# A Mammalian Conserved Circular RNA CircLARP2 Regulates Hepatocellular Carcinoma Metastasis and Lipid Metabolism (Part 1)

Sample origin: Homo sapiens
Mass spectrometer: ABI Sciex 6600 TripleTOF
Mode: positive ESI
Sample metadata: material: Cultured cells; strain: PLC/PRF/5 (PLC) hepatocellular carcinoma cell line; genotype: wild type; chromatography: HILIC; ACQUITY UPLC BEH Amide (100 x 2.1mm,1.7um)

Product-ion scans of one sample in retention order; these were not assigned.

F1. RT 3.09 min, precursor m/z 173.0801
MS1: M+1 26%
n, m/z, Intensität
1, 55.055, 100
2, 83.053, 100
3, 91.048, 50
4, 111.042, 50
5, 118.068, 100
6, 146.060, 50

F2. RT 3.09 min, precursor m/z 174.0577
n, m/z, Intensität
1, 70.063, 20
2, 72.076, 20
3, 119.066, 20
4, 130.067, 100

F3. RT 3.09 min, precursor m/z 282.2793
n, m/z, Intensität
1, 72.078, 100
2, 72.085, 100
3, 95.085, 100
4, 192.069, 100
5, 254.069, 100

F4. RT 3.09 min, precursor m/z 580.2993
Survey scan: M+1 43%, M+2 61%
n, m/z, Intensität
1, 104.104, 100
2, 114.888, 7
3, 184.078, 20
4, 242.024, 14
5, 305.089, 7
6, 441.237, 7
7, 488.319, 7
8, 522.325, 7
9, 522.364, 14
10, 544.245, 7
11, 544.313, 7
12, 562.181, 7
13, 562.278, 14
14, 562.291, 14
15, 580.307, 34

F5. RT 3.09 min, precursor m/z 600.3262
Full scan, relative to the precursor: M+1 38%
n, m/z, Intensität
1, 104.100, 34
2, 133.082, 34
3, 182.083, 17
4, 184.064, 17
5, 262.051, 100
6, 266.081, 17
7, 309.192, 17
8, 314.296, 17
9, 339.290, 17
10, 344.083, 51
11, 362.047, 17
12, 362.092, 67
13, 362.111, 34
14, 415.243, 17
15, 424.654, 34
16, 482.257, 34
17, 504.369, 17
18, 540.184, 17
19, 582.292, 17
20, 582.333, 34
21, 582.360, 17

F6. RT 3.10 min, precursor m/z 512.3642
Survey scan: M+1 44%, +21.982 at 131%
n, m/z, Intensität
1, 89.057, 33
2, 104.103, 67
3, 105.106, 67
4, 106.111, 67
5, 133.087, 33
6, 184.060, 33
7, 184.074, 100
8, 185.066, 67
9, 185.082, 100
10, 186.081, 67
11, 327.203, 33
12, 494.345, 67
13, 512.372, 100

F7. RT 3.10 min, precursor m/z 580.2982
n, m/z, Intensität
1, 96.916, 9
2, 104.104, 100
3, 184.072, 27
4, 240.108, 9
5, 242.015, 9
6, 488.324, 9
7, 522.344, 18
8, 542.288, 9
9, 542.321, 9
10, 544.309, 18
11, 562.314, 18
12, 580.306, 18

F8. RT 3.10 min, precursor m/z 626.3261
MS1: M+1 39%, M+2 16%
n, m/z, Intensität
1, 81.068, 3
2, 81.076, 3
3, 104.103, 3
4, 166.065, 3
5, 204.186, 3
6, 266.086, 6
7, 266.111, 3
8, 285.000, 6
9, 285.014, 3
10, 288.045, 5
11, 288.061, 3
12, 339.277, 8
13, 339.308, 6
14, 340.295, 13
15, 344.072, 17
16, 344.095, 5
17, 361.092, 6
18, 362.076, 55
19, 608.316, 5
20, 626.321, 100

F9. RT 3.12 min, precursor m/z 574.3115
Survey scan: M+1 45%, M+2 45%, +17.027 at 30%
n, m/z, Intensität
1, 104.107, 43
2, 182.089, 9
3, 184.062, 9
4, 184.076, 17
5, 262.041, 59
6, 266.086, 9
7, 313.253, 9
8, 313.267, 9
9, 490.373, 9
10, 508.346, 17
11, 508.378, 17
12, 556.269, 17
13, 556.328, 9
14, 572.523, 9
15, 574.313, 100

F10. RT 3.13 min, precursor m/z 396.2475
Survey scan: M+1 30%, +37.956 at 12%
n, m/z, Intensität
1, 128.052, 40
2, 174.062, 20
3, 224.234, 60
4, 224.257, 20
5, 242.242, 100
6, 378.221, 20

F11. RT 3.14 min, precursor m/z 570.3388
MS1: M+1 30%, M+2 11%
n, m/z, Intensität
1, 58.061, 8
2, 58.071, 5
3, 59.074, 16
4, 86.096, 13
5, 89.057, 5
6, 104.108, 90
7, 125.000, 5
8, 184.078, 100
9, 222.095, 8
10, 229.140, 5
11, 256.084, 5
12, 258.103, 5
13, 258.119, 5
14, 281.109, 5
15, 299.108, 42
16, 312.117, 21
17, 313.119, 5
18, 326.134, 5
19, 340.135, 5
20, 341.162, 5
21, 354.170, 10
22, 368.163, 8
23, 371.222, 5
24, 382.194, 5
25, 383.202, 29
26, 394.195, 8
27, 394.207, 5
28, 394.218, 5
29, 410.179, 10
30, 411.227, 10
31, 412.208, 21
32, 428.197, 5
33, 520.339, 5
34, 552.326, 5
35, 570.343, 10

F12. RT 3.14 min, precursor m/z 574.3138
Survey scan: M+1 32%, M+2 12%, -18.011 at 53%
n, m/z, Intensität
1, 104.110, 33
2, 133.063, 11
3, 184.061, 11
4, 262.053, 100
5, 264.041, 11
6, 313.268, 11
7, 340.718, 11
8, 446.190, 11
9, 574.320, 93

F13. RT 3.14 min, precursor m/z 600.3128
n, m/z, Intensität
1, 86.095, 5
2, 104.103, 2
3, 123.119, 2
4, 133.087, 2
5, 184.070, 2
6, 208.072, 2
7, 208.085, 2
8, 262.033, 2
9, 262.051, 5
10, 266.084, 5
11, 266.104, 2
12, 284.991, 2
13, 288.057, 5
14, 308.767, 2
15, 313.263, 2
16, 314.268, 2
17, 339.272, 2
18, 344.033, 2
19, 344.072, 13
20, 344.090, 10
21, 361.106, 5
22, 362.073, 31
23, 362.103, 34
24, 415.263, 2
25, 539.152, 2
26, 582.329, 5
27, 598.431, 2
28, 598.469, 2
29, 600.320, 100

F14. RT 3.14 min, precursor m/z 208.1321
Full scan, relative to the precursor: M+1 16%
n, m/z, Intensität
1, 58.065, 15
2, 60.078, 30
3, 60.087, 15
4, 79.051, 30
5, 93.067, 15
6, 103.053, 45
7, 107.044, 30
8, 107.053, 30
9, 120.077, 100
10, 131.048, 15
11, 149.060, 30

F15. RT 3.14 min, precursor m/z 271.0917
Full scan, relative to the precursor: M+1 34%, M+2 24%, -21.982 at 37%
n, m/z, Intensität
1, 55.017, 33
2, 122.017, 100
3, 139.049, 33
4, 170.134, 33

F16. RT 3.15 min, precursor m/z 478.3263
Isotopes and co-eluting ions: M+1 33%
n, m/z, Intensität
1, 86.091, 67
2, 86.101, 67
3, 163.010, 33
4, 181.019, 33
5, 240.100, 33
6, 337.269, 67
7, 419.219, 33
8, 419.253, 100

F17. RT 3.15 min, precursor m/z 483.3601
n, m/z, Intensität
1, 44.048, 4
2, 62.062, 4
3, 86.097, 4
4, 104.110, 100
5, 105.110, 21
6, 124.995, 4
7, 184.070, 50
8, 185.076, 17
9, 185.088, 9
10, 341.307, 4
11, 342.315, 9
12, 465.307, 13
13, 465.325, 9
14, 478.331, 13
15, 478.356, 4

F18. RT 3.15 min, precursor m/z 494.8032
n, m/z, Intensität
1, 86.101, 6
2, 104.104, 76
3, 184.070, 100
4, 311.252, 4
5, 476.305, 17

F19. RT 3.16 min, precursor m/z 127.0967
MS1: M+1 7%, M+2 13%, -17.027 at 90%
n, m/z, Intensität
1, 41.043, 60
2, 43.029, 80
3, 68.050, 100
4, 85.074, 80
5, 110.069, 40

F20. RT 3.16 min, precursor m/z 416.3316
n, m/z, Intensität
1, 57.072, 50
2, 71.084, 50
3, 84.053, 50
4, 85.028, 100
5, 129.054, 50
6, 136.054, 50
7, 145.046, 50
8, 184.072, 50
9, 221.183, 50
10, 230.045, 50
11, 232.040, 50
12, 238.205, 50
13, 238.218, 100
14, 261.115, 50
15, 285.046, 50

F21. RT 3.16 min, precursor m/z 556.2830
n, m/z, Intensität
1, 44.052, 26
2, 62.063, 13
3, 86.095, 13
4, 89.060, 13
5, 104.110, 100
6, 142.019, 13
7, 184.063, 13
8, 184.074, 39
9, 238.085, 26
10, 299.096, 13
11, 324.715, 13
12, 326.139, 13
13, 338.047, 13
14, 340.060, 13
15, 380.693, 26
16, 415.312, 13
17, 415.332, 13
18, 450.054, 13
19, 501.030, 13
20, 508.338, 13
21, 508.379, 39
22, 508.395, 13

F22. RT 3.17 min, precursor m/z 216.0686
n, m/z, Intensität
1, 57.044, 3
2, 69.031, 3
3, 84.053, 100

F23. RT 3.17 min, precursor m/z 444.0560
n, m/z, Intensität
1, 105.086, 50
2, 177.045, 100
3, 179.038, 100
4, 179.043, 50
5, 311.096, 50
6, 311.108, 50
7, 338.044, 50
8, 338.067, 50
9, 398.134, 50

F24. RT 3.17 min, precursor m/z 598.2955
n, m/z, Intensität
1, 184.072, 15
2, 266.100, 15
3, 284.987, 15
4, 288.045, 15
5, 314.154, 15
6, 344.067, 61
7, 344.096, 15
8, 362.060, 15
9, 362.087, 100
10, 580.260, 15

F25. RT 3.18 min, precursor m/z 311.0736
n, m/z, Intensität
1, 105.057, 100
2, 120.077, 100
3, 130.048, 100
4, 176.057, 100
5, 211.069, 100
6, 218.038, 100
7, 222.053, 100
8, 265.090, 100
9, 283.097, 100

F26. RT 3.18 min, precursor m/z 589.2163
n, m/z, Intensität
1, 119.083, 20
2, 135.077, 20
3, 293.092, 20
4, 309.081, 20
5, 370.151, 20
6, 385.255, 20
7, 385.288, 20
8, 425.138, 20
9, 446.051, 20
10, 455.127, 20
11, 589.217, 100

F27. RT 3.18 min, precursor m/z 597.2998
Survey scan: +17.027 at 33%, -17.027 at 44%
n, m/z, Intensität
1, 104.099, 20
2, 311.259, 20
3, 361.096, 40
4, 535.170, 20
5, 597.298, 100

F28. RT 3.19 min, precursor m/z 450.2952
n, m/z, Intensität
1, 86.099, 100
2, 96.922, 100
3, 124.075, 100
4, 125.005, 100
5, 237.230, 100
6, 314.082, 100

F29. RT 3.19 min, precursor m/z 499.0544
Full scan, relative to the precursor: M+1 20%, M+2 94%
n, m/z, Intensität
1, 179.030, 100
2, 184.076, 100
3, 230.045, 100
4, 338.034, 100
5, 393.036, 100

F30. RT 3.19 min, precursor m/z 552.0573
n, m/z, Intensität
1, 71.034, 50
2, 71.039, 25
3, 88.060, 50
4, 104.110, 50
5, 177.039, 100
6, 179.038, 75
7, 179.049, 75
8, 184.074, 50
9, 232.042, 25
10, 283.045, 25
11, 283.054, 50
12, 284.048, 25
13, 285.046, 50
14, 287.025, 25
15, 336.042, 50
16, 336.063, 100
17, 338.039, 50
18, 340.034, 25
19, 342.045, 25
20, 389.048, 50
21, 391.033, 50
22, 391.044, 25
23, 391.063, 50
24, 391.080, 25
25, 393.036, 50
26, 393.050, 50
27, 393.100, 25
28, 395.044, 25
29, 442.023, 25
30, 442.065, 25
31, 444.029, 25
32, 444.046, 25
33, 444.058, 50
34, 444.079, 75
35, 446.062, 75
36, 499.053, 50
